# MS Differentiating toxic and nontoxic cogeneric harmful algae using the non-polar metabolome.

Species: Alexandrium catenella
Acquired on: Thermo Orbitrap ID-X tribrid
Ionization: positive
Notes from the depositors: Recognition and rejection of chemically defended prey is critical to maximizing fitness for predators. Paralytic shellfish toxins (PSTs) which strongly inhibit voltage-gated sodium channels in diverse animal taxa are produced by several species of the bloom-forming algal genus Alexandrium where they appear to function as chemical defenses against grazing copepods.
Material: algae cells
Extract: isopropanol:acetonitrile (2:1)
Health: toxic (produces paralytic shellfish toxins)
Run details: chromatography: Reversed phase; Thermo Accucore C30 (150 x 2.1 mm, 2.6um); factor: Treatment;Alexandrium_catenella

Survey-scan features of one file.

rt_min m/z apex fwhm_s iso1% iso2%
7.17 907.621 7.2e5 6 - -
7.17 879.232 7.0e5 3 - -
7.17 941.721 4.9e5 4 - -
7.18 942.755 4.3e6 4 74 -
7.18 962.781 3.7e6 4 76 -
7.18 1760.305 1.9e6 5 121 82
7.18 848.677 1.7e6 4 71 31
7.18 595.472 1.2e6 4 59 -
7.18 968.792 1.2e6 3 - -
7.18 1824.437 9.8e5 3 60 -
7.18 1299.032 8.6e5 4 - -
7.18 894.247 7.8e5 3 - -
7.19 1736.298 2.2e6 4 50 -
7.19 945.610 2.0e6 3 45 -
7.19 1734.290 1.7e6 4 - -
7.19 1808.385 1.1e6 5 - -
7.19 903.727 9.4e5 3 - -
7.19 1008.765 8.9e5 4 - -
7.19 1798.422 8.2e5 3 - -
7.19 917.726 6.9e5 8 - -
7.19 889.768 6.4e5 3 - -
7.19 1850.874 4.5e5 3 - -
7.20 959.731 2.6e6 5 79 -
7.20 838.750 2.4e6 4 57 -
7.20 798.661 2.0e6 6 81 -
7.20 1024.854 1.6e6 4 62 -
7.20 1419.126 1.4e6 4 96 32
7.20 1038.870 8.5e5 6 79 -
7.20 933.716 8.2e5 6 - -
7.20 1834.397 7.5e5 4 - -
7.20 1069.350 6.9e5 3 - -
7.21 1048.833 1.4e6 3 84 -
7.21 1883.412 1.3e6 2 160 -
7.21 986.750 6.1e5 3 - -
7.21 998.839 5.7e5 3 69 -
7.21 1008.802 1.9e6 3 - -
7.21 1034.817 1.4e6 3 101 -
7.21 1022.817 1.3e6 2 75 -
7.21 969.694 9.9e5 2 85 -
7.21 869.721 6.9e5 4 62 -
7.21 1244.362 4.7e5 3 - -
7.22 1230.346 3.2e6 3 84 39
7.22 922.771 3.0e6 6 78 -
7.22 956.782 2.9e6 4 - -
7.22 1042.786 2.7e6 3 97 33
7.22 1229.345 2.4e6 3 - -
7.22 992.849 1.7e6 4 60 -
7.22 824.677 1.6e6 5 64 -
7.22 392.288 1.5e6 10 - -
7.22 1006.865 1.0e6 3 61 -
7.22 943.679 1.0e6 2 67 -
7.22 934.719 8.2e5 7 - -
7.22 1009.863 8.1e5 5 - -
7.22 1508.137 5.9e5 2 - -
7.22 1007.811 5.9e5 7 - -
7.22 918.725 4.9e5 7 - -
7.23 912.765 3.4e6 8 60 16
7.23 922.786 1.9e6 4 50 20
7.23 940.787 1.6e6 9 - -
7.23 906.776 1.6e6 4 50 -
7.23 843.648 1.1e6 3 - -
7.23 856.703 7.2e5 4 66 -
7.23 1502.970 6.3e5 3 - -
7.23 1070.817 6.0e5 3 - -
7.23 894.754 5.7e5 4 - -
7.24 1407.137 1.8e6 3 74 47
7.24 744.654 9.4e5 3 75 -
7.24 1860.415 8.4e5 3 - -
7.25 908.770 3.6e6 4 53 19
7.25 850.692 2.0e6 4 50 21
7.25 943.736 1.3e6 7 69 38
7.25 1738.320 1.2e6 4 95 55
7.25 1707.349 1.1e6 3 107 79
7.25 721.578 7.4e5 3 - -
7.25 772.685 6.8e5 3 - -
7.25 982.808 6.6e5 6 - -
7.25 1365.090 6.5e5 5 87 -
7.25 1683.349 4.8e5 2 114 -
7.25 1562.284 4.5e5 3 - -
7.26 867.647 4.7e6 4 59 -
7.26 1733.365 4.4e6 3 103 60
7.26 1759.381 4.0e6 3 117 77
7.26 900.707 3.0e6 4 63 -
7.26 886.750 1.4e6 6 70 -
7.26 867.705 1.2e6 4 60 -
7.26 1764.336 1.1e6 4 123 67
7.26 882.719 7.6e5 3 65 -
7.26 1587.296 7.6e5 3 147 -
7.26 1008.857 7.0e5 6 - -
7.26 910.640 6.7e5 3 - -
7.26 845.723 6.6e5 4 45 -
7.26 961.650 5.4e5 4 87 -
7.26 760.622 5.1e5 3 - -
7.27 947.847 2.5e6 3 18 -
7.27 964.796 1.9e6 9 87 -
7.27 908.734 1.8e6 4 69 -
7.27 876.708 1.6e6 4 67 17
7.27 921.831 1.3e6 3 - -
7.27 1657.334 8.4e5 4 159 -
7.27 1006.807 7.5e5 7 - -
7.27 909.637 6.9e5 4 - -
7.27 998.781 6.5e5 7 - -
7.27 860.734 6.3e5 6 52 -
7.27 1326.030 5.4e5 3 - -
7.27 978.812 5.3e5 4 - -
7.27 1023.878 5.0e5 7 - -
7.28 932.828 4.5e6 4 75 23
7.28 906.812 3.0e6 4 77 25
7.28 1376.952 2.9e6 3 82 40
7.28 762.661 2.6e6 4 73 -
7.28 946.843 2.4e6 4 - -
7.28 890.780 1.5e6 5 61 -
7.28 920.828 1.3e6 4 - -
7.28 868.760 9.3e5 4 - -
7.28 841.690 8.9e5 3 50 -
7.28 842.745 8.5e5 3 - -
7.28 338.342 6.1e5 13 - -
7.28 1631.320 5.9e5 2 139 -
7.28 1024.781 5.3e5 6 - -
7.28 1550.131 4.3e5 5 - -
7.29 870.755 4.2e6 4 82 21
7.29 791.616 2.2e6 4 55 -
7.29 882.755 1.8e6 4 71 -
7.29 698.630 7.9e5 3 48 -
7.29 774.661 7.8e5 6 - -
7.29 1911.444 7.2e5 2 71 90
7.29 1861.424 6.9e5 6 135 105
7.29 832.739 6.5e5 3 - -
7.29 810.719 6.0e5 4 - -
7.29 846.755 4.9e5 3 - -
7.29 842.724 4.7e5 3 - -
7.30 1018.786 1.3e6 3 75 -
7.30 1452.983 9.1e5 5 83 51
7.31 1045.725 3.7e6 3 91 -
7.31 1074.848 3.4e6 3 82 43
7.31 995.710 2.7e6 3 82 29
7.31 834.755 1.6e6 4 59 21
7.31 896.770 1.3e6 4 51 -
7.31 1421.153 1.1e6 4 102 93
7.31 1379.106 8.4e5 4 79 -
7.31 754.635 8.2e5 4 - -
7.31 817.632 7.5e5 3 - -
7.31 994.843 6.1e5 5 92 -
7.31 493.408 6.0e5 9 - -
7.31 945.694 5.9e5 4 - -
7.31 999.784 5.6e5 3 - -
7.31 838.750 5.3e5 8 - -
7.31 1143.368 4.9e5 2 75 -
7.32 478.389 4.0e6 14 - -
7.32 1124.864 3.9e6 3 76 34
7.32 937.769 3.2e6 6 - -
7.32 764.677 2.5e6 4 48 22
7.32 1068.801 2.2e6 3 81 52
7.32 1006.843 2.1e6 4 89 24
7.32 824.713 1.8e6 3 63 -
7.32 838.728 1.5e6 2 42 -
7.32 962.781 1.4e6 6 72 -
7.32 1020.859 1.2e6 4 66 -
7.32 848.771 1.1e6 3 71 -
7.32 980.828 1.0e6 6 95 -
7.32 952.739 7.8e5 4 52 -
7.32 968.771 7.6e5 4 - -
7.32 279.159 7.2e5 41 - -
7.32 1416.031 6.6e5 4 90 -
7.32 996.801 5.9e5 4 - -
7.32 1033.863 5.5e5 2 - -
7.32 737.608 5.5e5 3 - -
7.32 1100.864 5.2e5 4 - -
7.32 1402.968 1.2e6 3 90 49
7.32 870.667 7.5e5 7 - -
7.33 860.677 3.8e6 2 46 -
7.33 1303.364 1.9e6 4 118 17
7.33 926.723 1.4e6 4 61 -
7.33 1937.459 8.5e5 2 121 93
7.33 893.743 8.0e5 4 - -
7.33 1887.443 7.3e5 2 99 96
7.33 750.559 6.8e5 7 - -
7.34 1811.413 4.0e6 3 123 81
7.34 948.801 2.4e6 7 72 31
7.34 970.786 2.3e6 4 84 -
7.34 944.762 2.0e6 4 28 -
7.34 1761.395 1.4e6 4 - -
7.34 935.653 7.7e5 5 - -
7.34 1563.143 6.6e5 4 102 -
7.34 1741.341 5.8e5 4 - -
7.34 921.773 5.6e5 6 - -
7.34 955.750 5.6e5 3 67 -
7.34 1032.859 4.5e5 7 - -
7.35 908.771 3.7e6 4 64 -
7.35 922.786 2.4e6 4 67 -
7.35 1785.397 1.9e6 3 162 -
7.35 1019.831 7.8e5 3 - -
7.35 1790.352 7.6e5 3 140 82
7.35 1018.828 7.3e5 4 - -
7.35 724.645 7.1e5 7 61 -
7.35 945.610 6.7e5 3 - -
7.35 987.666 5.7e5 5 86 -
7.35 1709.367 4.8e5 3 126 -
7.36 850.692 2.2e6 4 60 -
7.36 1816.368 1.4e6 3 116 84
7.36 869.663 1.3e6 8 - -
7.36 750.661 1.2e6 5 52 -
7.36 956.770 9.1e5 4 - -
7.36 1086.848 7.8e5 3 - -
7.36 1327.063 7.7e5 6 111 58
7.36 770.666 6.7e5 2 52 -
7.37 816.707 1.6e6 3 - -
7.37 866.781 1.4e6 4 - -
7.37 843.647 1.0e6 5 49 -
7.37 1735.381 9.9e5 4 123 -
7.37 1510.153 9.1e5 3 107 81
7.37 800.677 9.1e5 6 64 -
7.37 1685.366 8.9e5 3 84 59
7.37 936.656 6.1e5 5 - -
7.37 1806.484 4.6e5 3 - -
7.38 913.747 3.0e6 4 - -
7.38 978.870 2.2e6 4 59 15
7.38 934.807 1.6e6 4 39 -
7.38 936.822 1.5e6 3 55 -
7.38 1447.158 1.1e6 4 91 67
7.38 1428.984 6.4e5 2 104 -
7.38 1136.864 6.3e5 3 87 -
7.38 1543.112 6.0e5 3 64 -
7.38 867.728 4.8e5 4 - -
7.38 906.777 4.7e5 5 - -
7.38 458.420 4.3e5 4 - -
7.39 793.632 2.1e6 3 67 -
7.39 887.732 1.7e6 3 - -
7.39 492.405 1.6e6 5 - -
7.39 479.392 1.4e6 14 - -
7.39 952.854 1.2e6 4 55 -
7.39 992.885 1.2e6 4 70 -
7.39 966.869 6.1e5 3 67 -
7.39 1430.046 6.0e5 3 - -
7.39 885.774 5.9e5 2 - -
7.39 1575.144 5.3e5 2 95 70
7.39 971.710 5.3e5 3 73 -
7.40 872.771 4.0e6 3 54 21
7.40 815.696 2.9e6 3 - -
7.40 791.686 1.4e6 3 - -
7.40 817.711 1.0e6 4 - -
7.40 1186.901 9.2e5 4 100 58
7.40 1050.849 8.1e5 10 - -
7.40 1160.885 6.4e5 4 84 -
7.40 1536.169 5.5e5 3 113 -
7.40 1151.883 4.5e5 2 - -
7.40 846.666 4.4e5 2 - -
7.41 919.758 4.0e6 3 35 -
7.41 978.754 3.1e6 3 54 24
7.41 1644.125 9.6e5 2 74 -
7.41 868.739 9.5e5 3 - -
7.41 762.661 6.8e5 3 - -
7.41 1661.364 6.2e5 3 58 -
7.42 842.715 4.0e6 5 21 -
7.42 1505.015 3.2e6 4 95 57
7.42 924.802 2.6e6 3 65 -
7.42 946.785 1.9e6 4 73 -
7.42 956.791 1.4e6 8 80 -
7.42 1819.386 9.7e5 7 76 -
7.42 932.771 6.5e5 5 - -
7.42 983.810 5.7e5 7 - -
7.42 1768.367 5.6e5 2 - -
7.43 997.805 2.5e6 5 - -
7.43 712.645 9.9e5 5 - -
7.43 1713.393 8.7e5 6 69 -
7.44 1307.016 1.9e6 3 99 51
7.44 173.449 1.9e6 4 - -
7.44 981.766 1.3e6 4 62 -
7.44 1217.387 1.1e6 3 88 -
7.44 1868.399 1.0e6 3 - -
7.44 595.472 1.0e6 4 - -
7.44 948.703 7.1e5 5 - -
7.44 1379.382 4.4e5 2 - -
7.44 1787.412 4.1e6 4 118 -
7.44 173.448 1.6e6 5 - -
7.44 1394.124 1.1e6 4 - -
7.44 1843.387 1.1e6 3 74 -
7.44 1405.111 9.3e5 4 87 -
7.44 1870.406 8.6e5 5 82 -
7.44 982.786 8.3e5 5 72 -
7.44 1393.121 7.0e5 4 - -
7.44 1380.379 6.6e5 6 - -
7.45 1811.412 4.4e6 3 133 -
7.45 902.723 3.2e6 4 72 -
7.45 996.801 3.0e6 4 - -
7.45 852.708 2.4e6 4 61 17
7.45 1761.396 1.9e6 4 104 -
7.45 1785.397 1.4e6 3 130 -
7.45 1890.462 1.0e6 5 61 -
7.45 1034.838 9.5e5 9 - -
7.45 1850.904 6.5e5 5 - -
7.45 1842.384 5.2e5 4 - -
7.45 932.588 4.3e5 3 - -
7.45 898.751 4.3e5 6 - -
7.46 1712.386 1.2e6 4 - -
7.46 713.649 6.6e5 3 - -
7.47 928.739 4.0e6 4 67 18
7.47 1544.093 3.4e6 4 90 44
7.47 826.692 3.3e6 4 50 -
7.47 893.663 2.0e6 6 - -
7.47 867.784 1.9e6 3 - -
7.47 866.781 1.8e6 4 - -
7.47 1037.836 1.5e6 5 - -
7.47 1737.397 1.5e6 5 137 73
7.47 1002.839 1.2e6 5 - -
7.47 1688.384 8.0e5 2 - -
7.47 1711.381 6.7e5 6 - -
7.47 1026.870 6.1e5 6 - -
7.47 1008.822 4.9e5 4 - -
7.47 372.319 4.7e5 5 - -
7.48 815.547 2.3e6 3 62 20
7.48 1036.833 1.1e6 9 - -
7.48 1430.046 1.1e6 4 94 61
7.48 982.807 1.1e6 8 - -
7.48 961.668 5.7e5 7 - -
7.48 1578.163 5.0e5 3 - -
7.49 1068.802 2.9e6 4 95 30
7.49 842.724 2.7e6 3 58 17
7.49 1018.786 1.8e6 4 79 -
7.49 870.755 6.9e5 3 81 -
7.50 738.661 4.2e6 4 40 12
7.50 1062.849 2.2e6 3 67 -
7.50 1076.864 1.4e6 3 67 -
7.50 808.739 8.3e5 3 73 -
7.50 951.805 6.6e5 4 - -
7.50 1435.096 6.0e5 3 80 -
7.50 1020.880 5.6e5 3 - -
7.50 1171.909 4.9e5 3 - -
7.51 819.648 3.1e6 4 63 -
7.51 776.677 2.4e6 4 56 -
7.51 764.677 2.2e6 6 49 14
7.51 1431.000 1.1e6 3 68 -
7.51 1572.997 7.3e5 4 - -
7.51 1035.842 7.2e5 5 - -
7.51 458.420 6.4e5 7 - -
7.51 834.755 6.1e5 3 - -
7.51 700.624 5.9e5 3 - -
7.51 1021.805 5.7e5 3 - -
7.51 717.561 5.5e5 2 - -
7.51 1409.940 5.1e5 4 - -
7.52 478.389 3.6e6 7 - -
7.52 997.726 1.1e6 3 73 -
7.52 734.588 8.9e5 4 - -
7.52 886.692 8.5e5 3 57 -
7.52 735.591 7.7e5 2 - -
7.52 971.710 6.9e5 4 - -
7.52 1051.852 6.6e5 3 - -
7.53 976.833 4.6e6 3 74 26
7.53 950.817 3.8e6 12 75 25
7.53 960.859 3.4e6 5 66 29
7.53 897.695 3.0e6 3 65 20
7.53 871.679 2.8e6 3 56 -
7.53 920.770 2.5e6 3 70 -
7.53 923.854 1.9e6 3 50 -
7.53 836.750 1.9e6 4 66 -
7.53 1407.138 8.9e5 4 96 38
7.53 938.874 7.7e5 2 - -
7.53 493.408 6.2e5 6 - -
7.53 1007.847 5.5e5 3 - -
7.53 436.342 4.4e5 7 - -
7.54 1444.062 2.1e6 4 75 44
7.54 974.875 2.0e6 4 87 19
7.54 936.766 1.9e6 4 70 -
7.54 948.859 9.5e5 4 69 42
7.54 969.761 9.2e5 13 - -
7.54 918.813 8.1e5 6 67 -
7.54 1591.174 6.5e5 4 132 74
7.54 1796.397 5.1e5 3 - -
7.54 1470.077 5.0e5 4 73 -
7.54 873.754 4.4e5 4 - -
7.55 1000.833 4.4e6 4 72 -
7.55 947.710 4.2e6 3 80 25
7.55 921.695 3.7e6 4 72 24
7.55 878.724 3.1e6 4 69 23
7.55 970.786 2.4e6 3 83 -
7.55 960.802 2.2e6 4 - -
7.55 934.844 1.8e6 4 65 26
7.55 1842.463 1.2e6 3 71 -
7.55 1791.443 1.2e6 3 137 92
7.55 1868.479 1.2e6 2 62 -
7.55 895.679 1.1e6 4 - -
7.55 1817.455 9.1e5 3 106 69
7.55 895.737 8.6e5 4 90 -
7.55 1290.406 6.2e5 4 - -
7.55 1846.414 4.3e5 2 - -
7.55 818.722 2.0e6 2 - -
7.55 819.727 1.7e6 4 32 -
7.55 1452.403 1.6e6 3 111 94
7.55 1451.402 1.1e6 3 - -
7.55 1291.406 8.7e5 3 67 72
7.55 1044.801 7.0e5 6 83 -
7.55 338.342 6.5e5 23 - -
7.55 1720.366 5.1e5 2 - -
7.55 788.654 5.0e5 2 - -
7.55 869.722 4.6e5 4 - -
7.56 795.648 3.5e6 4 45 26
7.56 980.770 2.0e6 4 77 30
7.56 954.755 1.5e6 7 68 -
7.56 896.792 1.2e6 3 60 -
7.56 838.750 9.9e5 4 67 -
